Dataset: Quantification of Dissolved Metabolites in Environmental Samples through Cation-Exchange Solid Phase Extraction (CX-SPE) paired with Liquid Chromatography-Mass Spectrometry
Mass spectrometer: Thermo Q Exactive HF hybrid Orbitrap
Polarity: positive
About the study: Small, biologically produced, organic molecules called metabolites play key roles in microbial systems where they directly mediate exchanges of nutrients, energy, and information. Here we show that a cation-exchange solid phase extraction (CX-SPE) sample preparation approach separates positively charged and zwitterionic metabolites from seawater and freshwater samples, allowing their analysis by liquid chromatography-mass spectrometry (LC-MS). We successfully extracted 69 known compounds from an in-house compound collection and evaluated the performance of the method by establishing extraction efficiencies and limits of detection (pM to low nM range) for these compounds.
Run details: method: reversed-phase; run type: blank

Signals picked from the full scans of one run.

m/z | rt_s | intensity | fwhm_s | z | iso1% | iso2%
210.058 | 37 | 3.9e5 | 1 | - | - | -
131.534 | 37 | 3.7e5 | 2 | - | - | -
149.023 | 37 | 3.5e5 | 2 | - | - | -
163.133 | 37 | 2.7e5 | 1 | - | - | -
196.048 | 37 | 2.6e5 | 1 | - | - | -
196.017 | 37 | 2.2e5 | 1 | - | - | -
152.995 | 37 | 1.6e5 | 1 | - | - | -
186.185 | 37 | 1.5e5 | 1 | - | - | -
114.092 | 37 | 1.4e5 | 2 | - | - | -
177.055 | 37 | 1.2e5 | 2 | - | - | -
228.232 | 37 | 1.1e5 | 1 | - | - | -
223.097 | 37 | 9.2e4 | 1 | - | - | -
215.087 | 38 | 4.5e5 | 2 | - | - | -
194.118 | 38 | 1.3e5 | 2 | - | - | -
144.138 | 38 | 1.1e5 | 2 | - | - | -
391.284 | 38 | 3.6e5 | 2 | - | - | -
290.866 | 38 | 2.8e5 | 1 | - | - | -
358.854 | 38 | 2.0e5 | 1 | - | - | -
186.965 | 38 | 1.8e5 | 2 | - | - | -
169.977 | 38 | 4.4e5 | 2 | - | - | -
156.954 | 38 | 3.7e5 | 2 | - | - | -
195.088 | 38 | 3.2e5 | 1 | - | - | -
170.469 | 38 | 3.0e5 | 2 | - | - | -
368.882 | 38 | 3.0e5 | 2 | - | - | -
184.986 | 38 | 2.9e5 | 1 | - | - | -
141.955 | 38 | 2.3e5 | 2 | - | - | -
111.985 | 38 | 2.1e5 | 2 | - | - | -
282.131 | 38 | 2.0e5 | 3 | - | - | -
296.935 | 38 | 1.8e5 | 1 | - | - | -
436.870 | 38 | 1.8e5 | 3 | - | - | -
504.857 | 38 | 1.5e5 | 2 | - | - | -
181.014 | 38 | 1.1e5 | 2 | - | - | -
276.878 | 39 | 4.5e5 | 2 | - | - | -
468.815 | 39 | 4.3e5 | 1 | - | - | -
470.812 | 39 | 4.0e5 | 2 | - | - | -
293.924 | 39 | 3.7e5 | 2 | - | - | -
374.951 | 39 | 3.2e5 | 2 | - | - | -
306.964 | 39 | 3.2e5 | 2 | - | - | -
332.840 | 39 | 2.9e5 | 1 | - | - | -
278.893 | 39 | 2.7e5 | 2 | - | - | -
442.939 | 39 | 1.8e5 | 2 | - | - | -
150.932 | 39 | 1.6e5 | 2 | - | - | -
232.917 | 39 | 1.5e5 | 1 | - | - | -
224.942 | 39 | 1.5e5 | 2 | - | - | -
361.911 | 39 | 1.3e5 | 2 | - | - | -
404.821 | 39 | 1.2e5 | 1 | - | - | -
742.761 | 39 | 4.2e5 | 1 | - | - | -
591.852 | 39 | 4.0e5 | 1 | - | - | -
606.786 | 39 | 4.0e5 | 2 | - | - | -
674.774 | 39 | 4.0e5 | 2 | - | - | -
672.777 | 39 | 3.9e5 | 2 | - | - | -
740.764 | 39 | 3.9e5 | 2 | - | - | -
687.820 | 39 | 3.9e5 | 1 | - | - | -
727.827 | 39 | 3.8e5 | 1 | - | - | -
538.799 | 39 | 3.8e5 | 2 | - | - | -
148.935 | 39 | 3.8e5 | 2 | - | - | -
620.832 | 39 | 3.7e5 | 1 | 1 | 36 | -
659.840 | 39 | 3.7e5 | 1 | - | - | -
808.752 | 39 | 3.6e5 | 1 | - | - | -
292.929 | 39 | 3.0e5 | 2 | - | - | -
824.793 | 39 | 2.9e5 | 2 | - | - | -
876.739 | 39 | 2.9e5 | 1 | - | - | -
96.922 | 39 | 2.9e5 | 2 | - | - | -
722.812 | 39 | 2.8e5 | 2 | - | - | -
688.818 | 39 | 2.8e5 | 1 | 1 | 45 | -
756.804 | 39 | 2.6e5 | 2 | 1 | 55 | -
206.931 | 39 | 2.6e5 | 2 | - | - | -
823.795 | 39 | 2.6e5 | 1 | - | - | -
790.799 | 39 | 2.5e5 | 1 | - | - | -
721.814 | 39 | 2.5e5 | 1 | - | - | -
810.749 | 39 | 2.5e5 | 2 | - | - | -
755.807 | 39 | 2.4e5 | 1 | - | - | -
654.825 | 39 | 2.3e5 | 1 | - | - | -
585.839 | 39 | 2.2e5 | 1 | - | - | -
414.850 | 39 | 2.1e5 | 2 | - | - | -
632.790 | 39 | 1.6e5 | 1 | - | - | -
426.830 | 39 | 1.6e5 | 1 | - | - | -
346.863 | 39 | 1.6e5 | 1 | - | - | -
482.837 | 39 | 1.5e5 | 1 | - | - | -
550.825 | 39 | 1.5e5 | 1 | - | - | -
578.913 | 39 | 1.4e5 | 1 | - | - | -
510.926 | 39 | 1.4e5 | 2 | - | - | -
800.720 | 39 | 1.3e5 | 1 | - | - | -
853.773 | 39 | 1.2e5 | 1 | - | - | -
822.774 | 39 | 9.6e4 | 1 | - | - | -
794.815 | 39 | 4.2e5 | 1 | 1 | 74 | -
234.894 | 39 | 3.9e5 | 2 | - | - | -
867.817 | 39 | 3.6e5 | 2 | - | - | -
734.814 | 39 | 3.2e5 | 1 | - | - | -
862.804 | 39 | 3.1e5 | 1 | - | - | -
438.856 | 39 | 3.0e5 | 2 | - | - | -
319.940 | 39 | 2.7e5 | 2 | - | - | -
94.046 | 39 | 2.5e5 | 2 | - | - | -
370.869 | 39 | 2.5e5 | 2 | - | - | -
506.843 | 39 | 2.4e5 | 2 | - | - | -
300.884 | 39 | 2.4e5 | 2 | - | - | -
666.826 | 39 | 2.2e5 | 2 | - | - | -
778.795 | 39 | 2.0e5 | 2 | - | - | -
428.904 | 39 | 2.0e5 | 1 | - | - | -
141.051 | 39 | 1.9e5 | 1 | - | - | -
184.949 | 39 | 1.9e5 | 2 | - | - | -
664.357 | 39 | 1.7e5 | 1 | - | - | -
562.805 | 39 | 1.7e5 | 2 | - | - | -
360.916 | 39 | 1.7e5 | 2 | - | - | -
527.880 | 39 | 1.5e5 | 1 | - | - | -
494.817 | 39 | 1.5e5 | 2 | - | - | -
769.808 | 39 | 1.4e5 | 1 | - | - | -
262.916 | 39 | 1.4e5 | 1 | - | - | -
496.891 | 39 | 1.3e5 | 2 | - | - | -
497.886 | 39 | 1.3e5 | 2 | - | - | -
274.918 | 39 | 1.3e5 | 1 | - | - | -
340.932 | 40 | 4.3e5 | 2 | - | - | -
776.795 | 40 | 4.1e5 | 2 | - | - | -
204.957 | 40 | 4.1e5 | 2 | - | - | -
799.830 | 40 | 4.0e5 | 2 | 1 | 69 | -
833.824 | 40 | 3.8e5 | 2 | 1 | 50 | -
807.817 | 40 | 3.3e5 | 2 | - | - | -
637.848 | 40 | 3.3e5 | 1 | - | - | -
476.906 | 40 | 3.2e5 | 2 | - | - | -
739.830 | 40 | 3.2e5 | 2 | - | - | -
844.783 | 40 | 3.0e5 | 2 | - | - | -
705.836 | 40 | 3.0e5 | 1 | - | - | -
710.806 | 40 | 2.7e5 | 2 | - | - | -
544.894 | 40 | 2.6e5 | 2 | - | - | -
773.823 | 40 | 2.6e5 | 2 | - | - | -
128.019 | 40 | 2.3e5 | 2 | - | - | -
603.854 | 40 | 2.3e5 | 1 | - | - | -
164.067 | 40 | 2.1e5 | 2 | - | - | -
732.344 | 40 | 1.9e5 | 1 | - | - | -
574.830 | 40 | 1.8e5 | 2 | - | - | -
222.506 | 40 | 1.6e5 | 2 | - | - | -
213.146 | 40 | 1.1e5 | 4 | - | - | -
676.856 | 40 | 4.4e5 | 1 | 2 | 127 | -
584.863 | 40 | 4.2e5 | 2 | - | - | -
642.863 | 40 | 4.1e5 | 1 | - | - | -
852.804 | 40 | 3.9e5 | 1 | - | - | -
812.832 | 40 | 3.7e5 | 1 | - | - | -
671.842 | 40 | 3.7e5 | 2 | - | - | -
710.850 | 40 | 3.5e5 | 1 | 2 | 135 | -
612.881 | 40 | 2.9e5 | 2 | - | - | -
754.832 | 40 | 2.9e5 | 2 | - | - | -
778.837 | 40 | 2.9e5 | 1 | - | - | -
744.844 | 40 | 2.8e5 | 2 | - | - | -
841.810 | 40 | 2.7e5 | 1 | - | - | -
872.832 | 40 | 2.7e5 | 1 | - | - | -
255.978 | 40 | 2.6e5 | 2 | - | - | -
414.868 | 40 | 2.6e5 | 2 | - | - | -
156.042 | 40 | 2.4e5 | 3 | - | - | -
512.868 | 40 | 2.4e5 | 1 | - | - | -
482.855 | 40 | 2.2e5 | 2 | - | - | -
120.003 | 40 | 2.2e5 | 2 | - | - | -
448.885 | 40 | 2.1e5 | 2 | - | - | -
346.880 | 40 | 2.0e5 | 2 | - | - | -
618.830 | 40 | 1.6e5 | 2 | - | - | -
377.973 | 40 | 1.6e5 | 2 | - | - | -
260.872 | 40 | 1.5e5 | 2 | - | - | -
241.998 | 40 | 1.5e5 | 3 | - | - | -
508.857 | 40 | 1.4e5 | 2 | - | - | -
730.794 | 40 | 1.3e5 | 2 | - | - | -
210.978 | 40 | 1.2e5 | 2 | - | - | -
774.328 | 40 | 1.1e5 | 2 | - | - | -
243.136 | 40 | 1.0e5 | 5 | - | - | -
193.974 | 40 | 4.3e5 | 2 | - | - | -
581.108 | 40 | 4.2e5 | 3 | - | - | -
648.842 | 40 | 4.0e5 | 2 | - | - | -
686.844 | 40 | 4.0e5 | 1 | - | - | -
720.837 | 40 | 4.0e5 | 1 | - | - | -
473.919 | 40 | 3.9e5 | 2 | - | - | -
784.817 | 40 | 3.8e5 | 2 | - | - | -
372.046 | 40 | 3.6e5 | 4 | - | - | -
304.894 | 40 | 3.3e5 | 2 | - | - | -
649.095 | 40 | 3.3e5 | 2 | - | - | -
516.874 | 40 | 3.0e5 | 2 | - | - | -
550.871 | 40 | 2.9e5 | 2 | - | - | -
764.834 | 40 | 2.9e5 | 1 | - | - | -
309.986 | 40 | 2.8e5 | 2 | - | - | -
218.936 | 40 | 2.7e5 | 2 | - | - | -
376.893 | 40 | 2.7e5 | 2 | - | - | -
440.869 | 40 | 2.6e5 | 2 | - | - | -
717.083 | 40 | 2.4e5 | 2 | - | - | -
669.371 | 40 | 2.4e5 | 2 | - | - | -
444.880 | 40 | 2.3e5 | 2 | - | - | -
152.947 | 40 | 2.0e5 | 3 | - | - | -
785.070 | 40 | 1.9e5 | 2 | - | - | -
372.882 | 40 | 1.9e5 | 2 | - | - | -
846.824 | 40 | 1.9e5 | 1 | - | - | -
530.849 | 40 | 1.8e5 | 2 | - | - | -
462.862 | 40 | 1.8e5 | 2 | - | - | -
132.003 | 40 | 1.8e5 | 3 | - | - | -
445.960 | 40 | 1.6e5 | 2 | - | - | -
337.944 | 40 | 1.6e5 | 1 | - | - | -
312.911 | 40 | 1.4e5 | 2 | - | - | -
550.842 | 40 | 1.4e5 | 2 | - | - | -
262.870 | 40 | 1.3e5 | 1 | - | - | -
853.057 | 40 | 1.3e5 | 2 | - | - | -
805.346 | 40 | 1.3e5 | 2 | - | - | -
302.892 | 40 | 1.2e5 | 2 | - | - | -
170.958 | 40 | 1.1e5 | 1 | - | - | -
250.051 | 41 | 4.4e5 | 5 | - | - | -
405.932 | 41 | 4.2e5 | 2 | - | - | -
777.813 | 41 | 4.0e5 | 2 | - | - | -
258.899 | 41 | 3.9e5 | 2 | - | - | -
541.907 | 41 | 3.8e5 | 2 | - | - | -
193.131 | 41 | 3.5e5 | 5 | - | - | -
609.894 | 41 | 2.9e5 | 2 | - | - | -
845.800 | 41 | 2.5e5 | 2 | - | - | -
575.847 | 41 | 2.0e5 | 1 | - | - | -
444.130 | 41 | 1.4e5 | 3 | - | - | -
285.931 | 41 | 1.3e5 | 2 | - | - | -
186.118 | 41 | 9.5e4 | 2 | - | - | -
301.900 | 41 | 3.2e5 | 2 | - | - | -
233.913 | 41 | 3.0e5 | 2 | - | - | -
509.874 | 41 | 2.9e5 | 2 | - | - | -
222.509 | 41 | 2.7e5 | 4 | - | - | -
658.827 | 41 | 2.5e5 | 2 | - | - | -
651.358 | 41 | 2.5e5 | 1 | - | - | -
685.352 | 41 | 2.5e5 | 1 | - | - | -
575.384 | 41 | 2.4e5 | 1 | - | - | -
645.849 | 41 | 2.2e5 | 1 | - | - | -
733.820 | 41 | 1.8e5 | 1 | - | - | -
490.909 | 41 | 1.8e5 | 2 | - | - | -
371.885 | 41 | 1.7e5 | 2 | - | - | -
669.840 | 41 | 1.7e5 | 1 | - | - | -
507.859 | 41 | 1.7e5 | 1 | - | - | -
558.897 | 41 | 1.6e5 | 1 | - | - | -
597.845 | 41 | 1.6e5 | 2 | - | - | -
626.884 | 41 | 1.4e5 | 1 | - | - | -
241.029 | 41 | 1.2e5 | 3 | - | - | -
392.116 | 41 | 1.2e5 | 1 | - | - | -
703.836 | 41 | 1.1e5 | 2 | - | - | -
149.956 | 41 | 8.6e4 | 2 | - | - | -
871.802 | 41 | 3.9e5 | 1 | - | - | -
626.368 | 41 | 3.7e5 | 1 | - | - | -
693.847 | 41 | 3.6e5 | 1 | - | - | -
441.887 | 41 | 3.5e5 | 2 | - | - | -
770.330 | 41 | 3.3e5 | 1 | - | - | -
590.840 | 41 | 3.1e5 | 2 | - | - | -
726.814 | 41 | 2.8e5 | 2 | - | - | -
203.053 | 41 | 2.6e5 | 4 | - | - | -
313.933 | 41 | 2.6e5 | 1 | - | - | -
794.802 | 41 | 2.6e5 | 1 | - | - | -
659.853 | 41 | 2.6e5 | 1 | - | - | -
252.066 | 41 | 2.3e5 | 4 | - | - | -
439.872 | 41 | 2.0e5 | 2 | - | - | -
662.839 | 41 | 1.7e5 | 1 | - | - | -
422.922 | 41 | 1.7e5 | 2 | - | - | -
734.073 | 41 | 1.6e5 | 2 | - | - | -
326.887 | 41 | 1.5e5 | 2 | - | - | -
254.082 | 41 | 1.5e5 | 2 | - | - | -
191.104 | 41 | 1.5e5 | 6 | - | - | -
234.056 | 41 | 1.3e5 | 2 | - | - | -
122.058 | 41 | 1.3e5 | 4 | - | - | -
702.342 | 41 | 4.4e5 | 1 | - | - | -
148.993 | 41 | 4.1e5 | 3 | - | - | -
373.899 | 41 | 4.0e5 | 2 | - | - | -
275.889 | 41 | 2.1e5 | 2 | - | - | -
411.864 | 41 | 2.0e5 | 2 | - | - | -
253.049 | 41 | 2.0e5 | 3 | - | - | -
397.888 | 41 | 1.9e5 | 1 | - | - | -
547.839 | 41 | 1.8e5 | 1 | - | - | -
564.830 | 41 | 1.8e5 | 1 | - | - | -
125.939 | 41 | 1.7e5 | 2 | - | - | -
394.874 | 41 | 1.7e5 | 2 | - | - | -
743.804 | 41 | 1.6e5 | 1 | - | - | -
594.852 | 41 | 1.5e5 | 1 | - | - | -
109.971 | 41 | 1.5e5 | 2 | - | - | -
811.793 | 41 | 1.5e5 | 1 | - | - | -
802.060 | 41 | 1.3e5 | 1 | - | - | -
465.876 | 41 | 1.2e5 | 1 | - | - | -
139.915 | 42 | 3.9e5 | 2 | - | - | -
261.914 | 42 | 3.6e5 | 2 | - | - | -
386.878 | 42 | 3.6e5 | 2 | - | - | -
854.784 | 42 | 3.5e5 | 1 | - | - | -
454.865 | 42 | 3.2e5 | 2 | - | - | -
522.853 | 42 | 3.2e5 | 2 | - | - | -
458.877 | 42 | 2.7e5 | 2 | - | - | -
666.085 | 42 | 2.6e5 | 2 | - | - | -
128.070 | 42 | 2.6e5 | 5 | - | - | -
398.911 | 42 | 2.0e5 | 1 | - | - | -
539.843 | 42 | 2.0e5 | 1 | - | - | -
157.083 | 42 | 1.9e5 | 5 | - | - | -
526.864 | 42 | 1.9e5 | 1 | - | - | -
607.830 | 42 | 1.7e5 | 1 | - | - | -
614.835 | 42 | 1.1e5 | 1 | - | - | -
598.098 | 42 | 3.4e5 | 2 | - | - | -
318.890 | 42 | 3.3e5 | 2 | - | - | -
390.890 | 42 | 3.1e5 | 1 | - | - | -
237.925 | 42 | 2.9e5 | 2 | - | - | -
178.059 | 42 | 2.9e5 | 2 | - | - | -
286.947 | 42 | 1.8e5 | 2 | - | - | -
137.069 | 42 | 1.7e5 | 2 | - | - | -
157.170 | 42 | 1.6e5 | 1 | - | - | -
683.075 | 42 | 1.6e5 | 1 | - | - | -
611.842 | 42 | 1.4e5 | 1 | - | - | -
262.936 | 42 | 1.3e5 | 2 | - | - | -
167.079 | 42 | 1.2e5 | 2 | - | - | -
507.900 | 42 | 1.2e5 | 2 | - | - | -
322.902 | 42 | 3.6e5 | 2 | - | - | -
339.892 | 42 | 3.1e5 | 1 | - | - | -
254.915 | 42 | 2.7e5 | 2 | - | - | -
365.105 | 42 | 2.5e5 | 5 | - | - | -
213.110 | 42 | 2.0e5 | 5 | - | - | -
194.949 | 42 | 8.4e4 | 2 | - | - | -
216.994 | 42 | 7.2e4 | 2 | - | - | -
611.815 | 43 | 3.7e5 | 1 | - | - | -
337.878 | 43 | 3.5e5 | 1 | - | - | -
461.120 | 43 | 3.3e5 | 2 | - | - | -
802.034 | 43 | 3.3e5 | 1 | - | - | -
388.915 | 43 | 3.1e5 | 2 | - | - | -
152.029 | 43 | 3.1e5 | 4 | - | - | -
422.855 | 43 | 2.8e5 | 1 | - | - | -
424.870 | 43 | 2.7e5 | 1 | - | - | -
675.791 | 43 | 2.6e5 | 1 | - | - | -
303.938 | 43 | 2.6e5 | 2 | - | - | -
364.904 | 43 | 2.4e5 | 1 | - | - | -
279.926 | 43 | 2.4e5 | 1 | - | - | -
252.900 | 43 | 2.3e5 | 2 | - | - | -
479.825 | 43 | 2.2e5 | 1 | - | - | -
436.832 | 43 | 2.2e5 | 1 | - | - | -
473.893 | 43 | 2.1e5 | 1 | - | - | -
887.011 | 43 | 2.1e5 | 1 | - | - | -
394.847 | 43 | 2.1e5 | 1 | - | - | -
449.881 | 43 | 2.1e5 | 1 | - | - | -
563.075 | 43 | 2.0e5 | 1 | - | - | -
379.150 | 43 | 2.0e5 | 5 | - | - | -
507.833 | 43 | 1.9e5 | 1 | - | - | -
351.855 | 43 | 1.9e5 | 1 | - | - | -
592.810 | 43 | 1.9e5 | 1 | - | - | -
309.870 | 43 | 1.8e5 | 1 | - | - | -
530.924 | 43 | 1.6e5 | 2 | - | - | -
258.988 | 43 | 1.6e5 | 2 | - | - | -
233.971 | 43 | 1.5e5 | 1 | - | - | -
343.966 | 43 | 1.5e5 | 1 | - | - | -
210.964 | 43 | 1.5e5 | 4 | - | - | -
781.771 | 43 | 1.4e5 | 1 | - | - | -
295.894 | 43 | 1.4e5 | 2 | - | - | -
175.119 | 43 | 1.2e5 | 2 | - | - | -
164.930 | 43 | 8.2e4 | 2 | - | - | -
375.139 | 43 | 6.9e4 | 2 | - | - | -
526.838 | 43 | 4.5e5 | 2 | - | - | -
271.905 | 43 | 4.5e5 | 2 | - | - | -
312.932 | 43 | 4.0e5 | 4 | - | - | -
397.909 | 43 | 3.9e5 | 4 | - | - | -
130.086 | 43 | 3.5e5 | 2 | - | - | -
361.953 | 43 | 3.1e5 | 2 | - | - | -
360.969 | 43 | 2.8e5 | 2 | - | - | -
334.876 | 43 | 2.5e5 | 2 | - | - | -
249.898 | 43 | 2.5e5 | 2 | - | - | -
289.970 | 43 | 2.4e5 | 2 | - | - | -
165.925 | 43 | 2.3e5 | 2 | - | - | -
445.946 | 43 | 2.2e5 | 2 | - | - | -
419.853 | 43 | 2.1e5 | 2 | - | - | -
446.930 | 43 | 1.9e5 | 1 | - | - | -
457.834 | 43 | 1.7e5 | 2 | - | - | -
478.097 | 43 | 1.7e5 | 2 | - | - | -
546.098 | 43 | 1.7e5 | 2 | - | - | -
372.856 | 43 | 1.6e5 | 2 | - | - | -
504.831 | 43 | 1.6e5 | 2 | - | - | -
133.061 | 43 | 1.5e5 | 4 | - | - | -
268.980 | 43 | 1.5e5 | 3 | - | - | -
289.915 | 43 | 1.4e5 | 2 | - | - | -
236.939 | 43 | 1.3e5 | 3 | - | - | -
374.948 | 43 | 1.3e5 | 1 | - | - | -
160.108 | 43 | 1.2e5 | 1 | - | - | -
542.812 | 43 | 1.2e5 | 1 | - | - | -
103.956 | 43 | 1.2e5 | 2 | - | - | -
186.185 | 43 | 1.2e5 | 23 | - | - | -
648.053 | 43 | 1.2e5 | 1 | - | - | -
103.051 | 43 | 1.1e5 | 4 | - | - | -
156.077 | 43 | 1.1e5 | 2 | - | - | -
435.104 | 43 | 1.0e5 | 2 | - | - | -
236.149 | 43 | 1.0e5 | 3 | - | - | -
626.062 | 43 | 1.0e5 | 2 | - | - | -
99.081 | 43 | 8.9e4 | 12 | - | - | -
120.066 | 43 | 8.7e4 | 3 | - | - | -
182.970 | 43 | 8.0e4 | 2 | - | - | -
176.103 | 43 | 7.6e4 | 2 | - | - | -
520.082 | 43 | 6.9e4 | 1 | - | - | -
257.968 | 43 | 6.8e4 | 1 | - | - | -
117.066 | 43 | 4.4e5 | 3 | - | - | -
124.087 | 43 | 3.4e5 | 4 | - | - | -
375.037 | 43 | 3.0e5 | 2 | - | - | -
130.047 | 43 | 2.6e5 | 2 | - | - | -
170.096 | 43 | 2.1e5 | 9 | - | - | -
397.019 | 43 | 1.9e5 | 1 | - | - | -
238.085 | 43 | 1.9e5 | 4 | - | - | -
164.128 | 43 | 1.8e5 | 2 | - | - | -
164.079 | 43 | 1.7e5 | 2 | - | - | -
185.944 | 43 | 1.6e5 | 2 | - | - | -
148.060 | 43 | 1.5e5 | 3 | - | - | -
134.081 | 43 | 1.5e5 | 5 | - | - | -
355.899 | 43 | 1.1e5 | 2 | - | - | -
164.092 | 43 | 9.3e4 | 2 | - | - | -
209.981 | 43 | 7.9e4 | 2 | - | - | -
142.097 | 43 | 7.7e4 | 3 | - | - | -
91.055 | 44 | 3.8e5 | 7 | - | - | -
162.076 | 44 | 2.6e5 | 3 | - | - | -
113.035 | 44 | 2.5e5 | 6 | - | - | -
146.081 | 44 | 2.0e5 | 2 | - | - | -
199.996 | 44 | 1.8e5 | 6 | - | - | -
